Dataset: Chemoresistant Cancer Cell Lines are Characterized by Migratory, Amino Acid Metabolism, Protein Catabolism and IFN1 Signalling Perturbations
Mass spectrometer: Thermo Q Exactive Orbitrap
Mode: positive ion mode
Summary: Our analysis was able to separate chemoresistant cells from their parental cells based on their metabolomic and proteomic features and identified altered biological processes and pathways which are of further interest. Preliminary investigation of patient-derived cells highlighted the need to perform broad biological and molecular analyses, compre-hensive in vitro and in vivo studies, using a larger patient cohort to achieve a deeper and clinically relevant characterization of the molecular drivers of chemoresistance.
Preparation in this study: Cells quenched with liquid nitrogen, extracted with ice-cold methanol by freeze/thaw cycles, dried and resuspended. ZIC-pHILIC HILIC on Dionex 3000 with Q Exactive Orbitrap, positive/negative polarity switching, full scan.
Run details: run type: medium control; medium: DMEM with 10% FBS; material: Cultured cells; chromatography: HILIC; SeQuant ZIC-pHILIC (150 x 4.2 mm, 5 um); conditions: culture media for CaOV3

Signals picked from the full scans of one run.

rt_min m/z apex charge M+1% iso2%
15.97 801.3133 1.3e6 - - -
15.97 874.3038 1.3e6 - - -
15.97 1179.2326 1.1e6 - - -
15.97 739.8159 9.9e5 - - -
15.97 728.3217 9.9e5 - - -
15.97 209.9727 8.3e5 - - -
15.97 677.8141 7.0e5 - - -
15.98 853.7925 3.0e6 - - -
15.98 341.8855 1.7e6 - - -
15.98 128.9923 1.3e6 - - -
15.98 1273.7094 1.1e6 - - -
15.98 160.1809 7.2e5 - - -
15.98 959.7570 7.1e5 - - -
16.00 727.8203 3.7e6 - - -
16.00 1010.7676 3.4e6 - - -
16.00 895.7843 2.9e6 - - -
16.00 86.5366 9.6e5 - - -
16.00 404.8868 7.7e5 - - -
16.01 1158.7238 3.1e6 - - -
16.01 937.7762 3.1e6 - - -
16.01 621.8562 2.4e6 - - -
16.01 314.9029 1.3e6 - - -
16.01 874.8038 8.4e5 - - -
16.01 131.9616 7.1e5 - - -
16.01 380.9263 6.6e5 - - -
16.03 789.8207 4.0e6 - - -
16.03 1189.7233 1.7e6 - - -
16.03 706.3411 1.3e6 - - -
16.03 696.8167 9.2e5 - - -
16.03 759.8218 8.0e5 - - -
16.03 749.8000 7.5e5 - - -
16.03 156.0835 6.5e5 - - -
16.04 674.8380 3.4e6 - - -
16.04 717.3306 1.2e6 - - -
16.04 780.8051 1.0e6 - - -
16.04 363.2445 8.9e5 - - -
16.04 1043.7417 8.1e5 - - -
16.04 980.2687 6.9e5 - - -
16.06 601.8478 1.7e6 - - -
16.06 579.8661 1.4e6 - - -
16.06 170.9503 1.2e6 - - -
16.06 1053.2597 1.1e6 - - -
16.06 466.8421 7.7e5 - - -
16.06 168.9313 7.2e5 - - -
16.06 610.9163 6.5e5 - - -
16.07 590.8568 1.6e6 - - -
16.07 843.3029 1.6e6 2 72 -
16.07 190.9540 1.2e6 - - -
16.07 804.7566 1.2e6 - - -
16.07 1167.7401 1.2e6 - - -
16.07 958.2851 1.1e6 - - -
16.07 88.9788 1.1e6 - - -
16.07 447.8502 1.1e6 - - -
16.07 675.3393 1.0e6 2 73 -
16.09 128.9457 2.5e6 - - -
16.09 1147.7305 2.0e6 - - -
16.09 403.8859 1.7e6 - - -
16.09 415.2232 9.3e5 - - -
16.09 623.8290 7.6e5 - - -
16.09 1127.7173 7.1e5 - - -
16.09 950.7363 6.9e5 - - -
16.10 854.2953 1.1e6 - - -
16.10 145.0286 7.7e5 - - -
16.12 915.7944 3.2e6 - - -
16.12 1115.7614 1.4e6 - - -
16.12 404.7342 8.2e5 - - -
16.12 664.3500 7.6e5 - - -
16.12 209.9727 6.9e5 - - -
16.13 398.8849 1.4e6 - - -
16.13 1209.7308 1.1e6 - - -
16.13 1222.7223 7.0e5 - - -
16.13 716.7643 6.6e5 - - -
16.13 833.7829 6.5e5 - - -
16.15 663.8476 3.7e6 - - -
16.16 128.9131 9.0e5 - - -
16.16 812.3054 7.1e5 - - -
16.16 144.9343 6.6e5 - - -
16.18 297.9216 2.0e6 - - -
16.18 128.9392 1.9e6 - - -
16.19 145.0049 1.4e6 - - -
16.19 186.9567 6.5e5 - - -
16.21 643.8381 2.1e6 - - -
16.21 466.8877 9.4e5 - - -
16.22 146.9581 7.7e5 - - -
16.22 147.0002 7.3e5 - - -
16.24 128.9356 1.9e6 - - -
16.24 144.9596 1.7e6 - - -
16.24 128.9935 8.3e5 - - -
16.25 559.8561 8.7e5 - - -
16.27 164.0740 1.3e6 - - -
16.28 352.2533 2.5e6 - - -
16.28 110.0714 1.5e6 - - -
16.28 128.9153 1.0e6 - - -
16.28 128.9732 9.9e5 - - -
16.30 642.9062 9.9e5 - - -
16.30 690.8046 9.3e5 - - -
16.30 1004.7526 6.5e5 - - -
16.31 128.9436 1.7e6 - - -
16.31 562.8593 1.6e6 - - -
16.31 474.9420 1.4e6 - - -
16.31 522.8421 1.1e6 - - -
16.33 306.9767 3.5e6 - - -
16.33 416.8768 1.3e6 - - -
16.33 836.7865 1.1e6 - - -
16.33 858.7674 9.5e5 - - -
16.33 438.8594 9.4e5 - - -
16.33 726.8879 7.1e5 - - -
16.34 284.9949 3.9e6 - - -
16.34 346.9693 2.0e6 - - -
16.34 395.2152 1.9e6 - - -
16.34 270.8943 1.5e6 - - -
16.34 354.8765 1.5e6 - - -
16.34 477.3318 1.3e6 - - -
16.34 332.8691 1.3e6 - - -
16.34 752.8045 1.3e6 - - -
16.34 332.8946 1.1e6 - - -
16.34 394.8946 1.0e6 - - -
16.34 558.9244 9.4e5 - - -
16.34 920.7704 8.6e5 - - -
16.34 703.4987 8.3e5 - - -
16.36 668.8241 2.0e6 - - -
16.36 266.8967 1.9e6 - - -
16.36 390.9591 1.1e6 - - -
16.36 844.7733 8.2e5 - - -
16.37 412.9411 1.8e6 - - -
16.37 810.8701 6.7e5 - - -
16.39 170.0870 8.4e5 - - -
16.39 606.8238 8.3e5 - - -
16.39 496.9240 8.3e5 - - -
16.40 310.9128 8.4e5 - - -
16.40 460.8411 8.3e5 - - -
16.42 500.8592 1.5e6 - - -
16.42 128.9341 1.0e6 - - -
16.42 248.9123 8.9e5 - - -
16.43 145.0018 1.9e6 - - -
16.43 464.3352 8.4e5 - - -
16.43 352.7545 7.1e5 - - -
16.45 226.9044 3.5e6 - - -
16.45 128.9644 1.8e6 - - -
16.45 584.8417 1.6e6 - - -
16.45 128.9906 7.9e5 - - -
16.46 478.8772 6.9e5 - - -
16.51 128.9666 1.3e6 - - -
16.52 144.9355 9.5e5 - - -
16.56 146.9645 7.2e5 - - -
16.57 128.9933 6.8e5 - - -
16.62 204.9227 1.1e6 - - -
16.62 146.9998 8.6e5 - - -
16.62 128.9352 8.4e5 - - -
16.62 146.9576 8.1e5 - - -
16.65 144.9702 2.9e6 - - -
16.66 144.9600 1.7e6 - - -
16.66 146.9682 1.3e6 - - -
16.69 144.9667 1.7e6 - - -
16.69 203.0527 1.3e6 - - -
16.72 144.9978 1.7e6 - - -
16.72 145.0053 1.6e6 - - -
16.72 215.0354 7.7e5 - - -
16.74 413.7779 3.5e6 - - -
16.74 261.0231 1.5e6 - - -
16.74 145.0269 1.2e6 - - -
16.74 146.9706 9.3e5 - - -
16.74 202.9217 6.8e5 - - -
16.81 144.9727 2.8e6 - - -
16.81 218.1247 1.5e6 - - -
16.87 128.9578 7.4e5 - - -
16.90 415.7766 2.3e6 - - -
16.94 441.1456 1.3e6 - - -
16.94 309.1656 1.0e6 - - -
16.94 347.1798 9.1e5 - - -
16.94 293.1820 7.7e5 - - -
16.95 359.1534 7.1e5 - - -
16.97 112.0870 1.5e6 - - -
16.98 162.9292 8.0e5 - - -
17.01 295.1499 3.1e6 1 14 -
17.01 132.1020 2.2e6 - - -
17.06 145.0294 1.1e6 - - -
17.07 145.0009 2.4e6 - - -
17.07 146.9972 9.7e5 - - -
17.10 104.0707 8.4e5 - - -
17.12 224.1281 2.5e6 1 16 -
17.12 144.9977 2.0e6 - - -
17.13 144.9620 2.0e6 - - -
17.13 145.0049 2.0e6 - - -
17.13 147.0031 1.1e6 - - -
17.13 146.9597 9.1e5 - - -
17.13 442.1468 8.6e5 - - -
17.13 246.8764 7.9e5 - - -
17.15 276.1957 1.1e6 - - -
17.15 116.0707 6.6e5 - - -
17.19 238.9146 1.1e6 - - -
17.19 131.9617 6.7e5 - - -
17.24 144.9376 1.1e6 - - -
17.24 145.0313 7.3e5 - - -
17.25 383.1157 2.4e6 - - -
17.29 198.0973 2.3e6 - - -
17.29 170.0923 1.6e6 - - -
17.29 164.9815 1.0e6 - - -
17.29 235.0805 7.8e5 - - -
17.30 315.1521 8.9e5 - - -
17.30 178.0587 8.7e5 - - -
17.32 147.9775 1.6e6 - - -
17.33 219.0267 4.0e6 1 9 -
17.33 283.8180 1.5e6 - - -
17.35 236.9170 3.8e6 - - -
17.35 145.0078 6.7e5 - - -
17.36 245.1606 7.3e5 - - -
17.38 144.9916 3.7e6 - - -
17.38 145.0031 1.8e6 - - -
17.38 147.0016 8.1e5 - - -
17.38 285.2412 6.5e5 - - -
17.39 162.9845 1.4e6 - - -
17.41 285.8169 7.0e5 - - -
17.41 125.9536 6.9e5 - - -
17.42 196.8844 1.1e6 - - -
17.44 244.8784 2.2e6 - - -
17.44 242.8804 1.9e6 - - -
17.44 453.8452 1.7e6 - - -
17.44 281.8203 1.1e6 - - -
17.44 333.8113 7.4e5 - - -
17.44 184.9201 7.0e5 - - -
17.44 138.0548 6.8e5 - - -
17.45 455.3494 2.0e6 - - -
17.45 411.7799 1.9e6 - - -
17.45 246.8763 8.2e5 - - -
17.45 300.1078 6.6e5 - - -
17.51 144.9277 3.0e6 - - -
17.51 328.8417 1.6e6 - - -
17.51 696.5371 1.5e6 - - -
17.51 288.2533 8.6e5 - - -
17.54 97.9914 1.1e6 - - -
17.56 144.9726 1.6e6 - - -
17.56 121.9582 1.1e6 - - -
17.56 144.9350 1.1e6 - - -
17.59 145.0008 2.7e6 - - -
17.59 144.9612 2.2e6 - - -
17.59 146.9993 1.2e6 - - -
17.59 146.9580 9.6e5 - - -
17.62 144.9572 8.1e5 - - -
17.64 94.9297 1.8e6 - - -
17.64 200.8940 7.8e5 - - -
17.68 146.9851 2.9e6 - - -
17.76 144.9380 1.0e6 - - -
17.79 145.9793 3.2e6 - - -
17.80 176.0917 2.4e6 - - -
17.80 349.7661 6.6e5 - - -
17.83 144.9667 1.5e6 - - -
17.83 90.0914 6.7e5 - - -
17.85 146.9962 9.3e5 - - -
17.88 144.9584 1.5e6 - - -
17.88 145.0074 8.5e5 - - -
17.89 417.7746 8.2e5 - - -
17.92 697.5393 7.2e5 - - -
17.94 96.9278 2.0e6 - - -
18.06 96.9279 2.8e6 - - -
18.06 145.0257 8.9e5 - - -
18.09 145.0041 3.3e6 - - -
18.09 144.9634 2.7e6 - - -
18.09 147.0027 1.4e6 - - -
18.09 146.9617 1.2e6 - - -
18.09 174.8960 7.6e5 - - -
18.11 259.0250 3.7e6 - - -
18.11 261.0231 1.7e6 - - -
18.11 681.5164 1.3e6 - - -
18.17 145.0024 2.0e6 - - -
18.17 144.9587 1.9e6 - - -
18.17 212.8520 7.7e5 - - -
18.17 460.7703 6.8e5 - - -
18.18 718.4699 1.6e6 - - -
18.18 162.8995 1.1e6 - - -
18.20 217.9985 6.5e5 - - -
18.23 144.9617 2.6e6 - - -
18.23 146.9595 1.1e6 - - -
18.23 147.0034 8.3e5 - - -
18.24 298.8132 1.5e6 - - -
18.24 378.2152 7.4e5 - - -
18.26 360.2384 1.2e6 - - -
18.26 414.7427 8.9e5 - - -
18.26 145.0077 7.7e5 - - -
18.27 96.9279 3.5e6 - - -
18.27 216.8678 1.9e6 - - -
18.29 576.7001 8.0e5 - - -
18.30 676.6555 8.9e5 - - -
18.30 260.8575 7.7e5 - - -
18.32 640.6990 1.4e6 - - -
18.32 540.7434 9.9e5 - - -
18.32 168.9226 7.3e5 - - -
18.32 678.6538 7.2e5 - - -
18.32 372.7517 6.8e5 - - -
18.33 438.7883 2.9e6 - - -
18.33 340.8294 1.3e6 - - -
18.33 145.0009 1.0e6 - - -
18.35 338.8319 3.9e6 - - -
18.35 138.9196 2.9e6 - - -
18.35 146.9707 1.0e6 - - -
18.36 476.7444 2.1e6 - - -
18.36 360.8136 9.0e5 - - -
18.36 493.3006 8.1e5 - - -
18.38 717.4669 3.4e6 - - -
18.38 638.7009 2.2e6 - - -
18.38 411.1889 1.7e6 - - -
18.38 234.8400 1.3e6 - - -
18.41 538.7452 1.9e6 - - -
18.41 238.8755 9.9e5 - - -
18.41 180.8717 9.7e5 - - -
18.41 838.6100 8.2e5 - - -
18.43 359.7388 3.5e6 - - -
18.43 492.3029 2.1e6 - - -
18.43 378.7857 1.7e6 - - -
18.43 144.9667 1.6e6 - - -
18.43 146.9682 1.3e6 - - -
18.43 210.8988 1.3e6 - - -
18.43 146.9644 6.9e5 - - -
18.44 95.0605 7.1e5 - - -
18.44 140.9175 6.9e5 - - -
18.46 265.1312 2.7e6 1 16 -
18.46 212.8972 1.3e6 - - -
18.47 104.1071 2.6e6 - - -
18.47 622.7262 7.2e5 - - -
18.49 370.7533 1.1e6 - - -
18.49 738.6567 9.3e5 - - -
18.50 316.7853 1.7e6 - - -
18.50 278.8295 1.6e6 - - -
18.50 440.7867 1.2e6 - - -
18.50 478.7425 9.5e5 - - -
18.53 144.9727 2.4e6 - - -
18.53 144.9624 1.9e6 - - -
18.53 176.8694 9.1e5 - - -
18.55 96.9279 3.9e6 - - -
18.59 144.9570 8.2e5 - - -
18.70 145.0049 1.6e6 - - -
18.70 306.9018 1.0e6 - - -
18.70 147.0038 7.1e5 - - -
18.71 295.9743 8.3e5 - - -
18.73 288.0069 7.8e5 - - -
18.74 268.9460 2.6e6 - - -
18.74 144.9616 1.8e6 - - -
18.74 146.9962 7.5e5 - - -
18.76 210.0609 2.7e6 - - -
18.76 325.8489 1.7e6 - - -
18.76 194.8768 1.1e6 - - -
18.76 243.9807 1.0e6 - - -
18.76 198.9231 6.7e5 - - -
18.79 214.8401 1.6e6 - - -
18.79 350.7535 1.2e6 - - -
18.79 270.8065 1.0e6 - - -
18.79 196.8685 9.6e5 - - -
18.79 153.9573 8.7e5 - - -
18.79 145.0260 8.1e5 - - -
18.80 268.8085 2.6e6 - - -
18.80 310.8094 1.4e6 - - -
18.80 176.8831 1.3e6 - - -
18.84 348.7655 1.1e6 - - -
18.85 144.9386 9.5e5 - - -
18.90 146.9706 8.3e5 - - -
18.94 298.8134 6.7e5 - - -
18.96 145.0013 2.2e6 - - -
18.96 144.9589 1.8e6 - - -
18.96 147.0002 9.7e5 - - -
19.00 227.6770 8.4e5 - - -
19.08 145.0016 2.5e6 - - -
19.08 471.3748 2.4e6 - - -
19.08 144.9665 1.9e6 - - -
19.08 144.9604 1.4e6 - - -
19.08 331.2539 1.2e6 - - -
19.08 147.0002 1.1e6 - - -
19.08 146.9641 9.0e5 - - -
19.18 147.0016 7.1e5 - - -
19.28 145.0271 9.8e5 - - -
19.29 146.9851 2.3e6 - - -
19.29 315.1525 7.3e5 - - -
19.31 144.9666 1.6e6 - - -
19.32 144.9392 7.0e5 - - -
19.37 146.9962 7.5e5 - - -
19.41 144.9628 1.3e6 - - -
19.41 146.9588 6.5e5 - - -
19.46 387.2486 9.5e5 - - -
19.47 145.0302 9.2e5 - - -
19.52 146.9998 9.3e5 - - -
19.55 145.0049 2.3e6 - - -
19.55 106.0865 1.3e6 - - -
19.55 147.0036 1.0e6 - - -
19.55 146.9623 9.7e5 - - -
19.57 94.9298 2.8e6 - - -
19.57 144.9355 9.2e5 - - -
19.58 349.7664 7.2e5 - - -
19.63 194.1174 1.7e6 - - -
19.63 349.2644 1.5e6 - - -
19.63 146.9681 1.2e6 - - -
19.63 351.7517 8.3e5 - - -
19.63 146.9706 6.9e5 - - -
19.64 144.9601 1.1e6 - - -
19.69 341.7638 1.9e6 - - -
19.75 209.9148 6.7e5 - - -
19.83 147.0035 8.8e5 - - -
19.87 145.0264 8.1e5 - - -
19.90 97.9915 1.5e6 - - -
19.90 144.9276 1.1e6 - - -
19.90 144.9582 7.7e5 - - -
19.92 123.9645 3.5e6 - - -
